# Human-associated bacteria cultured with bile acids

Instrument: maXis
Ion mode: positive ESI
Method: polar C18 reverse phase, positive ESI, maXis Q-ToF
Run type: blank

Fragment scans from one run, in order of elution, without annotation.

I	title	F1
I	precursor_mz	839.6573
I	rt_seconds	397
#m/z (Th);height
86.0978;160
116.0853;89
184.0738;1000
184.8988;78
186.0784;91
200.9576;111
204.0857;149
226.9511;348
252.2654;234
264.2671;409
282.2824;76
292.2986;223
305.9823;122
362.9329;109
430.9112;93
579.5390;101
587.5500;79
632.6195;87
644.6267;123
646.6609;137
650.2759;79
652.6003;141
653.5958;92
654.6306;186
655.6099;98
656.5989;701
657.6086;235
658.6152;162
662.6466;102
725.5541;93
776.5907;137
778.6097;195
780.5871;916
781.5936;779
782.6027;85
839.6550;616
//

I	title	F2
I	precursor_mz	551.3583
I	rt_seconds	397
#m/z (Th);height
156.9474;60
157.0968;58
159.0409;67
221.1561;78
298.1504;88
346.2428;101
346.7812;63
414.7758;74
470.9423;40
485.2075;54
498.9603;72
519.8416;63
530.3651;52
537.3632;45
551.3558;1000
//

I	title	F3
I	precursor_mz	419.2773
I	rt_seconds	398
#m/z (Th);height
125.0017;120
184.0697;70
184.8908;131
196.1124;76
216.9178;85
226.1345;78
238.0476;81
264.2647;63
287.0811;100
292.3201;91
293.1330;72
300.0607;72
333.1714;70
354.2361;50
403.2065;89
407.1819;72
417.2636;146
419.2777;1000
//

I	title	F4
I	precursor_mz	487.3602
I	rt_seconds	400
#m/z (Th);height
88.0772;28
88.9952;26
120.0050;25
185.0747;23
200.1996;74
228.2307;29
277.0508;39
280.0868;15
283.2763;42
288.1547;35
290.1804;27
326.0752;20
344.1978;25
377.1940;23
397.3412;27
484.4761;23
485.2397;18
485.2797;17
485.3400;58
485.4013;42
485.4727;30
487.3632;1000
//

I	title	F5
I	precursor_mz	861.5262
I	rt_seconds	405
#m/z (Th);height
138.1371;89
146.9825;392
158.9677;87
184.0748;1000
200.9525;103
206.0897;99
224.8801;82
226.9500;227
267.2729;107
283.0193;268
292.3067;235
320.8650;173
352.8947;85
352.9201;97
368.3842;95
370.3966;93
388.8464;177
447.2378;89
456.8462;101
521.5319;111
524.8052;122
526.3604;82
542.4913;468
543.4905;404
544.0156;87
659.6355;196
666.4844;903
667.4941;491
668.4816;124
682.6154;157
725.5580;889
726.5594;565
727.5676;107
749.4661;107
799.4963;93
859.6475;82
//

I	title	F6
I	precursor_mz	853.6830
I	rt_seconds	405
#m/z (Th);height
84.0450;113
125.0006;231
139.0598;104
146.9788;149
184.0730;821
186.0740;138
204.0872;235
248.0896;104
264.2655;154
266.2861;136
280.2972;199
292.2977;824
293.3039;158
310.3208;113
378.9108;396
520.4965;106
521.2944;104
542.5010;267
560.4851;97
582.8815;127
648.6141;156
658.6473;314
666.4674;217
667.4557;136
670.6079;860
671.6232;536
672.6163;167
682.5316;143
725.5702;100
726.5673;170
794.6049;1000
795.6051;414
796.6107;219
850.6606;310
851.6808;233
853.6841;824
//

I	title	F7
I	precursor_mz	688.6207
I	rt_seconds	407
#m/z (Th);height
84.0891;59
90.9746;24
104.1037;47
124.9947;61
127.0380;46
158.9620;71
184.0723;1000
185.0770;45
202.1319;39
216.9206;56
252.8747;35
252.9597;35
263.0533;39
266.2529;35
278.2472;36
281.2483;38
322.2657;62
355.2709;42
375.2780;35
383.2866;28
416.9782;21
465.3289;23
530.5379;43
548.5107;32
549.2627;40
549.4874;48
604.5793;45
619.4463;43
667.6484;65
673.4990;37
685.3368;23
685.4446;38
685.5811;32
686.4992;34
686.6288;45
688.6268;619
//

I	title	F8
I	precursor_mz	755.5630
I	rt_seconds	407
#m/z (Th);height
86.0959;45
87.0980;34
90.9740;37
95.0846;46
117.0880;58
125.0017;58
128.9572;38
146.9794;93
151.1494;34
184.0721;1000
202.0836;54
216.9252;45
239.2386;34
264.2700;35
321.2811;37
342.8802;35
349.2012;35
378.9187;56
432.2223;37
441.2329;46
517.5420;52
530.8821;55
570.5272;61
571.5376;39
572.4996;74
573.5008;61
574.4992;35
598.0941;44
619.4337;46
688.6161;104
694.5327;38
696.4923;139
697.4912;35
713.4938;46
725.5744;50
752.5444;50
//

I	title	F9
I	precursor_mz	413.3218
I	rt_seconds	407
#m/z (Th);height
81.0704;57
82.9483;73
85.0566;56
140.9601;61
275.0423;82
297.1030;73
326.9732;49
343.2194;142
413.3242;1000
//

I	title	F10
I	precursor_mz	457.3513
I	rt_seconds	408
#m/z (Th);height
95.0343;56
135.0748;61
184.8832;188
263.1029;84
319.1237;54
335.1848;65
343.2209;42
374.1183;70
418.3579;37
437.2177;45
455.5590;61
457.3488;1000
//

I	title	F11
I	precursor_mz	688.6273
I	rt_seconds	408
#m/z (Th);height
87.1017;90
101.0676;47
104.1083;51
149.1332;64
158.9667;48
184.0733;1000
195.0823;53
210.9931;49
221.1195;53
232.9094;40
239.2302;43
250.2533;53
256.9035;52
261.0195;58
264.2671;109
277.8927;45
280.9461;49
282.0561;45
283.2588;36
299.0677;51
345.9083;60
352.9187;51
371.3253;43
383.1971;65
411.8482;61
420.8811;52
503.9080;53
519.3548;47
530.8784;47
551.5065;61
553.2765;38
592.0146;52
621.0249;48
656.9103;53
682.5393;39
688.6228;573
//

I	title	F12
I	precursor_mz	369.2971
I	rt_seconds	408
#m/z (Th);height
109.1008;64
119.0477;70
134.0573;74
137.0956;62
147.0662;105
163.0347;132
174.1262;82
184.0699;58
184.8893;138
197.0643;85
201.2018;74
265.2766;54
266.9958;66
269.9748;50
283.0242;62
283.2451;60
285.0005;39
286.0078;107
311.1771;54
344.0482;68
349.2113;80
369.2970;1000
//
